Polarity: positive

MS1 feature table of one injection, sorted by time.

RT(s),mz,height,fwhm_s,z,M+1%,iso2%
1130,246.863,3.9e1,15,-,-,-
1130,287.884,2.9e1,7,-,-,-
1130,338.813,2.8e1,10,-,-,-
1130,484.734,2.6e1,3,-,-,-
1130,285.841,2.5e1,4,-,-,-
1131,144.965,4.6e1,13,-,-,-
1131,147.932,3.7e1,3,-,-,-
1131,261.860,3.1e1,7,-,-,-
1131,464.727,2.6e1,2,-,-,-
1131,185.983,2.5e1,3,-,-,-
1132,258.871,4.9e1,4,-,-,-
1132,403.749,3.1e1,3,-,-,-
1132,178.988,2.5e1,10,-,-,-
1132,433.748,2.4e1,4,-,-,-
1133,341.812,6.2e1,8,-,-,-
1133,386.835,5.8e1,15,-,-,-
1133,155.971,2.9e1,15,-,-,-
1133,492.752,2.7e1,5,-,-,-
1133,333.819,2.3e1,9,-,-,-
1133,342.811,4.7e1,4,-,-,-
1133,259.853,4.6e1,8,-,-,-
1133,388.838,3.8e1,7,-,-,-
1133,100.964,2.9e1,5,-,-,-
1134,339.816,5.7e1,8,-,-,-
1134,257.852,3.5e1,7,-,-,-
1135,406.752,2.6e1,10,-,-,-
1135,149.934,4.6e1,16,-,-,-
1136,297.081,7.7e1,19,-,-,-
1136,489.748,4.2e1,3,-,-,-
1136,378.841,3.5e1,7,-,-,-
1136,178.991,2.4e1,10,-,-,-
1136,149.022,2.3e1,8,-,-,-
1136,343.807,5.5e1,5,-,-,-
1136,344.813,4.8e1,9,-,-,-
1136,342.814,4.7e1,3,-,-,-
1137,159.965,5.9e1,10,-,-,-
1137,381.839,4.8e1,19,-,-,-
1137,263.867,3.2e1,7,-,-,-
1137,385.840,6.1e1,5,-,-,-
1137,177.052,3.1e1,2,-,-,-
1137,336.812,2.5e1,6,-,-,-
1138,135.943,3.3e1,10,-,-,-
1138,485.749,3.3e1,8,-,-,-
1138,298.858,2.9e1,6,-,-,-
1138,336.820,2.6e1,8,-,-,-
1139,341.815,6.0e1,2,-,-,-
1139,339.810,5.8e1,12,-,-,-
1139,185.988,3.3e1,10,-,-,-
1139,138.970,3.2e1,8,-,-,-
1139,248.865,2.6e1,6,-,-,-
1139,183.960,2.4e1,5,-,-,-
1140,377.834,2.5e1,4,-,-,-
1140,287.887,2.4e1,4,-,-,-
1140,147.947,6.8e1,4,-,-,-
1141,117.982,2.9e1,7,-,-,-
1141,118.945,3.9e1,30,-,-,-
1141,337.816,2.9e1,8,-,-,-
1142,383.839,5.6e1,3,-,-,-
1142,137.966,5.2e1,14,-,-,-
1142,146.956,2.8e1,4,-,-,-
1142,299.075,2.5e1,5,-,-,-
1142,341.815,5.3e1,3,-,-,-
1143,281.050,4.8e1,28,-,-,-
1143,117.961,4.7e1,8,-,-,-
1143,149.025,2.5e1,4,-,-,-
1143,139.960,5.1e1,8,-,-,-
1143,378.837,4.1e1,7,-,-,-
1143,146.953,3.7e1,5,-,-,-
1143,338.815,3.3e1,3,-,-,-
1144,385.841,5.2e1,3,-,-,-
1145,135.941,2.9e1,7,-,-,-
1145,384.842,5.5e1,5,-,-,-
1145,223.063,4.3e1,21,-,-,-
1145,138.971,3.3e1,21,-,-,-
1145,263.863,2.5e1,5,-,-,-
1146,388.845,4.1e1,4,-,-,-
1146,144.963,3.8e1,15,-,-,-
1146,490.742,3.5e1,4,-,-,-
1146,259.854,3.5e1,4,-,-,-
1147,149.026,2.6e1,5,-,-,-
1147,188.973,3.1e1,17,-,-,-
1147,403.739,2.3e1,5,-,-,-
1148,185.986,3.2e1,6,-,-,-
1148,377.842,2.7e1,4,-,-,-
1148,147.942,7.0e1,4,-,-,-
1148,347.807,2.8e1,3,-,-,-
1149,144.959,3.9e1,6,-,-,-
1149,117.978,3.7e1,8,-,-,-
1149,139.965,5.6e1,3,-,-,-
1149,490.736,2.9e1,4,-,-,-
1149,462.732,2.3e1,4,-,-,-
1150,339.813,5.5e1,17,-,-,-
1150,385.840,4.8e1,13,-,-,-
1150,140.954,4.7e1,14,-,-,-
1150,487.749,4.2e1,3,-,-,-
1150,135.946,3.2e1,9,-,-,-
1151,297.077,7.7e1,7,-,-,-
1151,385.829,4.7e1,7,-,-,-
1151,117.934,4.2e1,32,-,-,-
1151,409.748,2.6e1,10,-,-,-
1151,248.860,2.4e1,13,-,-,-
1151,407.753,2.3e1,6,-,-,-
1151,341.810,5.3e1,17,-,-,-
1152,340.812,4.1e1,3,-,-,-
1152,117.962,3.7e1,4,-,-,-
1152,493.746,3.5e1,11,-,-,-
1152,126.965,2.9e1,15,-,-,-
1152,359.824,2.4e1,6,-,-,-
1152,149.023,3.0e1,9,-,-,-
1153,103.962,3.2e1,37,-,-,-
1153,388.837,3.1e1,8,-,-,-
1153,100.958,2.4e1,5,-,-,-
1153,147.951,5.5e1,5,-,-,-
1153,223.062,3.5e1,3,-,-,-
1153,100.962,3.3e1,7,-,-,-
1154,380.842,5.8e1,4,-,-,-
1154,345.807,4.4e1,7,-,-,-
1154,185.987,4.1e1,12,-,-,-
1154,347.810,2.9e1,9,-,-,-
1154,146.956,4.7e1,9,-,-,-
1155,381.840,3.2e1,3,-,-,-
1155,383.839,6.0e1,15,-,-,-
1156,340.815,3.5e1,3,-,-,-
1156,259.855,3.5e1,9,-,-,-
1157,117.981,3.1e1,13,-,-,-
1157,298.081,2.8e1,13,-,-,-
1158,223.066,3.8e1,9,-,-,-
1158,146.953,3.3e1,5,-,-,-
1158,135.943,3.0e1,5,-,-,-
1159,258.871,3.3e1,4,-,-,-
1159,188.974,3.2e1,6,-,-,-
1159,379.841,3.5e1,9,-,-,-
1159,126.965,2.9e1,8,-,-,-
1160,161.969,4.6e1,22,-,-,-
1160,488.744,2.7e1,7,-,-,-
1160,345.815,3.9e1,11,-,-,-
1160,298.857,3.2e1,8,-,-,-
1160,492.744,3.1e1,9,-,-,-
1160,344.805,2.9e1,3,-,-,-
1161,146.957,3.9e1,9,-,-,-
1162,300.863,3.1e1,8,-,-,-
1162,265.866,2.3e1,3,-,-,-
1163,117.959,4.0e1,7,-,-,-
1163,149.934,5.0e1,20,-,-,-
1163,486.732,2.7e1,11,-,-,-
1163,135.946,2.5e1,7,-,-,-
1163,131.931,2.4e1,3,-,-,-
1164,142.992,6.6e1,6,-,-,-
1165,380.837,5.1e1,5,-,-,-
1165,118.944,2.6e1,5,-,-,-
1165,343.814,4.6e1,4,-,-,-
1165,388.841,2.8e1,5,-,-,-
1165,248.864,2.3e1,8,-,-,-
